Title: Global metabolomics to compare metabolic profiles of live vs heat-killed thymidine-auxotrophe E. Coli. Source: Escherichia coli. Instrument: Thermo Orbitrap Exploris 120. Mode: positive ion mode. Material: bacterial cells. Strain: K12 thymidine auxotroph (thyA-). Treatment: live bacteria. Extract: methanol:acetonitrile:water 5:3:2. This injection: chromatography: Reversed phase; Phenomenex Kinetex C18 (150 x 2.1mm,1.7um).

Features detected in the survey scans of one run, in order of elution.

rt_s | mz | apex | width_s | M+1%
178 | 717.598 | 7.5e4 | 15 | -
178 | 79.166 | 6.9e4 | 22 | -
178 | 749.613 | 6.2e4 | 16 | -
178 | 716.594 | 4.6e4 | 16 | -
178 | 99.512 | 6.0e5 | 23 | -
178 | 369.384 | 8.0e4 | 24 | -
178 | 880.402 | 4.0e4 | 21 | -
178 | 112.520 | 2.0e5 | 13 | -
178 | 743.593 | 5.0e4 | 11 | -
178 | 584.474 | 1.4e5 | 2 | 35
178 | 577.447 | 3.6e4 | 6 | -
179 | 226.012 | 1.6e5 | 68 | -
180 | 540.447 | 1.6e5 | 2 | 33
180 | 228.196 | 1.1e5 | 2 | -
180 | 408.308 | 8.3e4 | 2 | -
180 | 244.191 | 7.3e4 | 2 | -
180 | 183.124 | 3.6e4 | 25 | -
180 | 128.118 | 3.9e5 | 2 | -
180 | 120.026 | 6.1e4 | 24 | -
180 | 501.377 | 5.1e4 | 3 | -
180 | 834.397 | 3.8e4 | 23 | -
180 | 99.055 | 1.0e6 | 4 | 3
180 | 87.092 | 2.4e5 | 2 | -
180 | 496.421 | 1.7e5 | 2 | 26
180 | 119.037 | 4.6e4 | 3 | -
180 | 100.063 | 3.7e4 | 7 | -
181 | 175.098 | 1.1e5 | 1 | -
181 | 107.061 | 8.6e4 | 4 | -
181 | 713.584 | 4.9e4 | 14 | -
181 | 883.534 | 4.5e4 | 2 | -
181 | 753.647 | 4.3e4 | 15 | -
181 | 203.104 | 3.8e4 | 5 | -
181 | 769.589 | 3.8e4 | 21 | -
181 | 235.167 | 3.7e4 | 2 | -
181 | 211.119 | 3.3e4 | 3 | -
181 | 101.071 | 5.5e5 | 4 | -
181 | 153.114 | 3.5e5 | 4 | 9
181 | 136.087 | 2.8e5 | 4 | -
181 | 177.113 | 1.4e5 | 5 | -
181 | 452.395 | 1.2e5 | 2 | 35
181 | 140.118 | 1.1e5 | 5 | -
181 | 206.140 | 1.0e5 | 3 | -
181 | 156.077 | 9.1e4 | 4 | -
181 | 747.607 | 9.0e4 | 17 | -
181 | 457.350 | 7.9e4 | 2 | -
181 | 200.093 | 7.0e4 | 4 | -
181 | 181.108 | 6.6e4 | 3 | -
181 | 195.123 | 6.4e4 | 61 | -
181 | 159.066 | 4.0e4 | 5 | -
181 | 168.077 | 4.0e4 | 4 | -
181 | 162.090 | 3.6e4 | 7 | -
181 | 241.120 | 3.6e4 | 3 | -
181 | 143.082 | 3.5e4 | 3 | -
181 | 572.419 | 3.4e4 | 1 | -
181 | 214.109 | 3.4e4 | 3 | -
181 | 167.129 | 1.9e5 | 4 | -
181 | 179.129 | 1.4e5 | 2 | -
181 | 169.145 | 8.3e4 | 5 | -
181 | 110.522 | 5.6e4 | 1 | -
181 | 813.417 | 3.7e4 | 12 | -
181 | 312.362 | 3.3e4 | 19 | -
181 | 178.134 | 3.3e4 | 2 | -
181 | 408.368 | 1.1e5 | 2 | 23
181 | 413.324 | 7.6e4 | 2 | -
182 | 226.951 | 8.2e5 | 4 | -
182 | 550.406 | 3.9e4 | 1 | -
182 | 717.526 | 3.7e5 | 21 | -
182 | 279.093 | 2.3e5 | 85 | -
182 | 735.475 | 2.1e5 | 26 | -
182 | 369.298 | 7.9e4 | 2 | -
182 | 792.430 | 5.9e4 | 26 | -
182 | 100.014 | 4.0e4 | 3 | -
182 | 719.533 | 3.4e4 | 10 | -
183 | 364.342 | 8.5e4 | 2 | -
183 | 301.075 | 7.3e4 | 10 | -
183 | 528.393 | 6.5e4 | 2 | -
183 | 84.064 | 4.0e4 | 7 | -
183 | 101.108 | 3.4e4 | 6 | -
183 | 717.212 | 3.4e4 | 14 | -
183 | 202.078 | 9.9e5 | 6 | -
183 | 176.143 | 3.7e5 | 68 | -
183 | 640.195 | 9.9e4 | 8 | 47
183 | 163.112 | 8.6e4 | 64 | -
183 | 393.206 | 2.8e5 | 2 | 20
183 | 718.529 | 9.8e4 | 20 | -
183 | 415.188 | 1.3e5 | 2 | -
183 | 427.267 | 4.8e4 | 20 | -
183 | 181.014 | 4.7e4 | 33 | -
184 | 660.309 | 1.6e5 | 7 | 29
184 | 140.068 | 1.4e5 | 4 | -
184 | 506.379 | 7.3e4 | 2 | 46
184 | 202.078 | 9.7e5 | 1 | -
184 | 395.220 | 8.5e4 | 2 | -
184 | 110.522 | 5.6e4 | 3 | -
184 | 803.462 | 4.4e4 | 28 | -
184 | 111.023 | 3.7e4 | 4 | -
184 | 736.478 | 5.1e4 | 21 | -
184 | 465.319 | 3.7e4 | 5 | -
184 | 738.505 | 2.6e5 | 21 | -
184 | 175.098 | 1.3e5 | 3 | -
184 | 484.366 | 6.4e4 | 2 | 71
184 | 174.090 | 4.8e4 | 5 | -
185 | 760.487 | 9.7e4 | 23 | -
185 | 566.176 | 5.1e4 | 2 | 41
185 | 89.008 | 3.5e4 | 3 | -
185 | 406.329 | 9.0e4 | 4 | 29
185 | 133.033 | 4.5e4 | 6 | -
185 | 202.078 | 9.7e5 | 6 | -
185 | 462.353 | 4.8e4 | 3 | -
185 | 384.347 | 3.3e4 | 3 | -
186 | 425.215 | 2.1e5 | 67 | -
187 | 744.596 | 4.0e4 | 35 | -
187 | 740.511 | 3.9e4 | 22 | -
187 | 100.014 | 3.6e4 | 4 | -
187 | 716.523 | 7.9e5 | 22 | -
187 | 818.621 | 4.0e4 | 2 | -
187 | 79.614 | 3.4e4 | 20 | -
187 | 644.591 | 3.3e4 | 36 | -
187 | 714.214 | 1.6e5 | 14 | 58
187 | 660.473 | 3.4e4 | 5 | -
188 | 158.154 | 1.7e5 | 69 | -
188 | 670.468 | 4.0e4 | 4 | -
188 | 175.098 | 9.0e4 | 4 | -
188 | 684.203 | 6.4e4 | 17 | 61
189 | 774.594 | 5.9e4 | 2 | 39
189 | 733.519 | 4.0e4 | 1 | -
189 | 110.522 | 5.5e4 | 5 | -
190 | 730.568 | 8.1e4 | 2 | 36
190 | 736.665 | 4.9e4 | 27 | -
190 | 357.147 | 2.4e5 | 8 | 21
190 | 739.509 | 1.4e5 | 23 | -
190 | 467.205 | 5.7e4 | 2 | -
190 | 686.542 | 9.3e4 | 2 | 52
190 | 711.505 | 4.2e4 | 2 | 55
190 | 493.122 | 4.1e4 | 7 | -
191 | 689.494 | 7.5e4 | 2 | 57
191 | 425.135 | 5.7e4 | 8 | -
191 | 415.106 | 4.9e4 | 5 | -
191 | 667.479 | 7.7e4 | 2 | 71
191 | 686.201 | 3.6e4 | 11 | -
192 | 202.078 | 9.3e5 | 3 | -
192 | 642.516 | 1.5e5 | 2 | 38
192 | 553.390 | 1.3e5 | 6 | 33
193 | 158.092 | 3.9e4 | 4 | -
193 | 126.103 | 3.9e5 | 2 | -
193 | 129.066 | 1.5e5 | 2 | -
193 | 645.466 | 1.0e5 | 2 | 63
193 | 131.082 | 8.7e4 | 2 | -
193 | 531.408 | 6.7e4 | 6 | 39
193 | 119.082 | 3.3e4 | 2 | -
193 | 99.055 | 1.0e6 | 2 | -
193 | 628.195 | 7.6e5 | 2 | 55
193 | 140.082 | 4.0e5 | 2 | 6
193 | 633.151 | 1.7e5 | 2 | 49
193 | 598.489 | 1.7e5 | 2 | 40
193 | 96.056 | 5.8e4 | 3 | -
193 | 108.056 | 5.5e4 | 4 | -
193 | 761.490 | 5.0e4 | 21 | -
193 | 656.226 | 4.0e4 | 2 | -
193 | 100.063 | 3.8e4 | 4 | -
193 | 183.088 | 3.4e4 | 2 | -
193 | 69.800 | 3.3e4 | 2 | -
193 | 175.098 | 1.2e5 | 3 | -
193 | 625.931 | 4.6e4 | 2 | -
194 | 554.463 | 2.0e5 | 2 | 34
194 | 623.453 | 1.3e5 | 2 | 67
194 | 110.522 | 5.2e4 | 4 | -
194 | 70.048 | 3.7e4 | 24 | -
194 | 202.078 | 9.6e5 | 1 | -
194 | 110.020 | 4.9e5 | 27 | -
194 | 601.440 | 1.4e5 | 2 | 64
194 | 175.954 | 4.0e4 | 13 | -
194 | 452.823 | 3.3e4 | 18 | -
194 | 471.105 | 3.5e5 | 2 | 20
194 | 172.115 | 3.3e5 | 2 | 8
194 | 217.105 | 1.8e5 | 86 | -
195 | 510.437 | 1.6e5 | 2 | 29
195 | 204.088 | 7.8e4 | 3 | -
195 | 214.109 | 5.2e4 | 2 | -
195 | 603.918 | 4.9e4 | 2 | -
195 | 515.392 | 5.0e4 | 2 | -
195 | 462.852 | 3.9e4 | 19 | -
195 | 202.078 | 9.5e5 | 3 | -
195 | 581.904 | 5.2e4 | 2 | 67
195 | 394.864 | 3.7e4 | 26 | -
196 | 579.427 | 1.2e5 | 2 | 77
196 | 466.410 | 1.2e5 | 2 | 29
196 | 471.366 | 6.8e4 | 2 | -
196 | 308.816 | 3.5e4 | 24 | -
196 | 318.845 | 3.5e4 | 31 | -
196 | 422.384 | 8.7e4 | 2 | 37
196 | 427.339 | 4.9e4 | 2 | -
196 | 130.533 | 3.3e4 | 3 | -
197 | 557.413 | 1.6e5 | 2 | 48
197 | 559.891 | 5.6e4 | 2 | 55
197 | 412.853 | 3.6e4 | 17 | -
197 | 378.358 | 5.2e4 | 2 | -
197 | 112.520 | 1.2e5 | 7 | -
197 | 383.313 | 6.2e4 | 2 | -
197 | 558.417 | 4.2e4 | 2 | -
198 | 284.295 | 1.5e5 | 2 | 19
198 | 535.400 | 1.4e5 | 2 | 62
198 | 537.878 | 6.0e4 | 2 | 51
199 | 513.387 | 1.1e5 | 3 | 67
199 | 515.865 | 4.5e4 | 2 | -
199 | 110.522 | 3.8e4 | 5 | -
199 | 202.078 | 9.2e5 | 5 | -
200 | 112.018 | 1.2e6 | 1 | -
200 | 113.071 | 1.1e6 | 6 | -
200 | 126.103 | 4.8e5 | 3 | 7
200 | 128.118 | 3.9e5 | 3 | -
200 | 136.087 | 2.9e5 | 3 | -
200 | 175.098 | 1.8e5 | 6 | -
200 | 95.061 | 1.7e5 | 3 | -
200 | 115.050 | 1.5e5 | 4 | -
200 | 155.129 | 1.0e5 | 3 | -
200 | 169.145 | 6.9e4 | 3 | -
200 | 117.066 | 5.5e4 | 2 | -
200 | 119.037 | 4.8e4 | 6 | -
200 | 84.064 | 3.8e4 | 19 | -
200 | 142.134 | 3.7e4 | 2 | -
200 | 140.118 | 1.2e5 | 2 | -
200 | 491.374 | 1.1e5 | 2 | 54
200 | 114.103 | 7.6e4 | 2 | -
200 | 125.107 | 6.3e4 | 3 | -
200 | 493.852 | 4.7e4 | 1 | -
200 | 924.271 | 3.7e4 | 6 | -
200 | 119.082 | 3.4e4 | 11 | -
200 | 70.048 | 3.4e4 | 9 | -
201 | 487.231 | 4.5e4 | 4 | -
201 | 149.095 | 3.6e4 | 10 | -
201 | 214.109 | 3.9e4 | 5 | -
201 | 469.361 | 6.0e4 | 2 | -
202 | 955.591 | 5.5e4 | 2 | 68
202 | 735.661 | 8.8e4 | 52 | -
202 | 950.635 | 4.6e4 | 2 | 47
202 | 110.522 | 3.3e4 | 1 | -
203 | 112.520 | 1.2e5 | 2 | -
203 | 531.258 | 4.8e4 | 3 | -
203 | 175.098 | 1.8e5 | 4 | -
203 | 229.120 | 7.9e4 | 6 | -
203 | 214.109 | 5.1e4 | 2 | -
203 | 187.098 | 4.6e4 | 13 | -
203 | 202.078 | 9.8e5 | 4 | -
204 | 200.093 | 1.0e5 | 12 | -
204 | 111.075 | 3.6e4 | 12 | -
205 | 101.035 | 3.7e5 | 5 | -
205 | 122.071 | 3.6e5 | 14 | -
205 | 129.066 | 1.8e5 | 11 | -
205 | 158.092 | 4.2e4 | 1 | -
205 | 110.522 | 3.9e4 | 13 | -
205 | 100.040 | 3.3e4 | 5 | -
205 | 575.284 | 3.6e4 | 4 | -
205 | 619.310 | 3.3e4 | 4 | -
205 | 97.076 | 6.6e5 | 7 | -
205 | 123.092 | 4.2e4 | 19 | -
206 | 439.150 | 4.0e4 | 10 | -
206 | 643.588 | 5.8e4 | 78 | -
206 | 679.599 | 3.7e4 | 21 | -
207 | 670.468 | 1.3e5 | 3 | 45
207 | 100.059 | 4.4e4 | 9 | -
207 | 675.424 | 3.6e4 | 3 | -
207 | 371.163 | 1.5e5 | 10 | 20
207 | 100.063 | 4.1e4 | 10 | -
207 | 335.306 | 3.7e4 | 14 | -
207 | 114.128 | 1.4e5 | 83 | -
207 | 175.098 | 1.7e5 | 4 | -
207 | 176.093 | 1.4e5 | 15 | -
207 | 112.520 | 1.2e5 | 3 | -
207 | 203.104 | 4.9e4 | 20 | -
207 | 270.146 | 4.6e4 | 7 | -
207 | 256.131 | 4.4e4 | 14 | -
207 | 241.120 | 4.0e4 | 26 | -
207 | 186.077 | 3.9e4 | 2 | -
208 | 698.473 | 7.4e4 | 21 | -
208 | 89.116 | 3.4e4 | 18 | -
209 | 720.456 | 3.4e4 | 5 | -
209 | 112.520 | 1.2e5 | 2 | -
209 | 507.366 | 4.6e4 | 4 | -
209 | 553.390 | 3.7e4 | 5 | -
210 | 105.954 | 3.9e4 | 34 | -
210 | 110.071 | 8.6e5 | 1 | -
210 | 164.118 | 6.1e4 | 15 | -
210 | 162.103 | 5.2e4 | 12 | -
210 | 214.109 | 5.0e4 | 4 | -
210 | 183.124 | 5.0e4 | 14 | -
210 | 164.093 | 3.8e4 | 10 | -
211 | 122.097 | 7.9e5 | 71 | -
211 | 79.029 | 4.4e4 | 12 | -
211 | 146.048 | 4.4e4 | 18 | -
211 | 119.082 | 4.3e4 | 10 | -
211 | 100.040 | 3.6e4 | 10 | -
211 | 138.066 | 1.4e5 | 12 | -
211 | 152.082 | 9.3e4 | 4 | -
211 | 72.081 | 7.2e4 | 12 | -
211 | 542.121 | 7.0e4 | 5 | -
211 | 96.056 | 5.5e4 | 11 | -
211 | 174.077 | 5.5e4 | 14 | -
211 | 277.910 | 3.6e4 | 15 | -
211 | 226.951 | 1.1e6 | 10 | -
211 | 151.098 | 4.1e5 | 12 | 6
211 | 87.092 | 2.5e5 | 4 | -
211 | 192.124 | 2.2e5 | 14 | -
211 | 175.098 | 1.4e5 | 3 | -
211 | 194.140 | 1.2e5 | 15 | -
211 | 180.124 | 8.4e4 | 21 | -
211 | 165.077 | 7.5e4 | 4 | -
211 | 243.136 | 7.0e4 | 5 | -
211 | 191.129 | 7.0e4 | 8 | -
211 | 139.098 | 6.5e4 | 4 | -
211 | 100.063 | 6.2e4 | 11 | -
211 | 111.075 | 6.1e4 | 12 | -
211 | 245.151 | 5.4e4 | 14 | -
211 | 230.140 | 4.9e4 | 36 | -
211 | 564.197 | 4.4e4 | 6 | -
211 | 543.118 | 4.2e4 | 6 | -
211 | 557.095 | 4.0e4 | 5 | -
211 | 235.167 | 3.9e4 | 15 | -
211 | 260.162 | 3.3e4 | 5 | -
212 | 179.129 | 1.7e5 | 16 | -
212 | 140.118 | 1.3e5 | 10 | -
212 | 154.097 | 9.8e4 | 11 | -
212 | 181.145 | 9.4e4 | 7 | -
212 | 88.076 | 9.0e4 | 26 | -
212 | 100.059 | 6.8e4 | 12 | -
212 | 214.109 | 6.2e4 | 2 | -
212 | 247.167 | 5.5e4 | 7 | -
212 | 101.108 | 4.0e4 | 14 | -
212 | 610.184 | 5.7e5 | 9 | 51
212 | 140.996 | 1.8e5 | 63 | -
212 | 107.061 | 1.7e5 | 2 | -
212 | 82.053 | 1.0e5 | 26 | -
212 | 125.071 | 1.0e5 | 12 | -
212 | 519.139 | 6.4e4 | 5 | 53
212 | 404.236 | 4.9e4 | 8 | -
212 | 776.233 | 1.9e5 | 3 | 55
212 | 541.121 | 1.5e5 | 6 | -
212 | 781.188 | 5.0e4 | 3 | 64
213 | 470.436 | 7.2e4 | 7 | -
213 | 75.100 | 4.1e4 | 14 | -
213 | 133.033 | 4.0e4 | 4 | -
213 | 112.520 | 1.3e5 | 4 | -
213 | 116.107 | 4.8e4 | 15 | -
214 | 80.037 | 7.8e4 | 14 | -
214 | 114.075 | 8.0e4 | 8 | -
214 | 128.082 | 7.4e4 | 12 | -
214 | 272.162 | 5.0e4 | 9 | -
214 | 183.088 | 4.5e4 | 13 | -
215 | 175.098 | 1.6e5 | 2 | -
215 | 100.076 | 6.3e4 | 57 | -
215 | 679.599 | 3.4e4 | 3 | -
215 | 115.050 | 1.7e5 | 9 | -
215 | 168.077 | 4.7e4 | 21 | -
215 | 156.113 | 3.4e4 | 11 | -
215 | 122.097 | 7.6e5 | 4 | -
215 | 112.520 | 1.1e5 | 5 | -
215 | 720.456 | 3.8e4 | 4 | -
215 | 722.584 | 3.5e4 | 5 | -
216 | 190.109 | 2.1e5 | 19 | -
216 | 217.120 | 1.4e5 | 4 | -
216 | 131.082 | 1.4e5 | 8 | -
216 | 103.087 | 1.0e5 | 11 | -
216 | 156.077 | 1.0e5 | 9 | -
216 | 115.087 | 9.5e4 | 9 | -
216 | 134.071 | 6.9e4 | 12 | -
216 | 227.104 | 5.4e4 | 22 | -
216 | 108.056 | 5.3e4 | 7 | -
216 | 270.146 | 3.7e4 | 6 | -
216 | 163.098 | 7.5e5 | 7 | 8
216 | 97.076 | 6.8e5 | 8 | 6
216 | 101.071 | 6.2e5 | 9 | -
216 | 126.103 | 4.8e5 | 6 | -
216 | 128.118 | 4.5e5 | 2 | -
216 | 112.087 | 4.5e5 | 9 | -
216 | 122.071 | 4.2e5 | 8 | -
216 | 153.114 | 4.2e5 | 13 | -
216 | 140.082 | 4.2e5 | 5 | -
216 | 101.035 | 4.0e5 | 8 | -
216 | 165.113 | 3.3e5 | 8 | -
216 | 149.082 | 3.3e5 | 9 | 8
216 | 161.082 | 3.1e5 | 9 | 8
216 | 136.087 | 3.1e5 | 8 | -
216 | 123.079 | 2.8e5 | 5 | 8
216 | 179.093 | 2.6e5 | 4 | -
216 | 138.103 | 2.5e5 | 9 | -
216 | 129.066 | 2.4e5 | 9 | -
216 | 167.129 | 2.1e5 | 17 | -
216 | 175.098 | 2.0e5 | 3 | -
216 | 177.113 | 2.0e5 | 19 | 12
216 | 202.109 | 1.9e5 | 6 | -
216 | 99.092 | 1.9e5 | 5 | -
216 | 95.061 | 1.8e5 | 8 | -
216 | 167.093 | 1.5e5 | 11 | -
216 | 98.071 | 1.4e5 | 8 | -
216 | 200.093 | 1.3e5 | 3 | -
216 | 188.093 | 1.2e5 | 3 | -
216 | 120.056 | 1.2e5 | 12 | -
216 | 206.140 | 1.1e5 | 19 | -
216 | 137.082 | 1.1e5 | 11 | -
216 | 148.087 | 1.0e5 | 9 | -
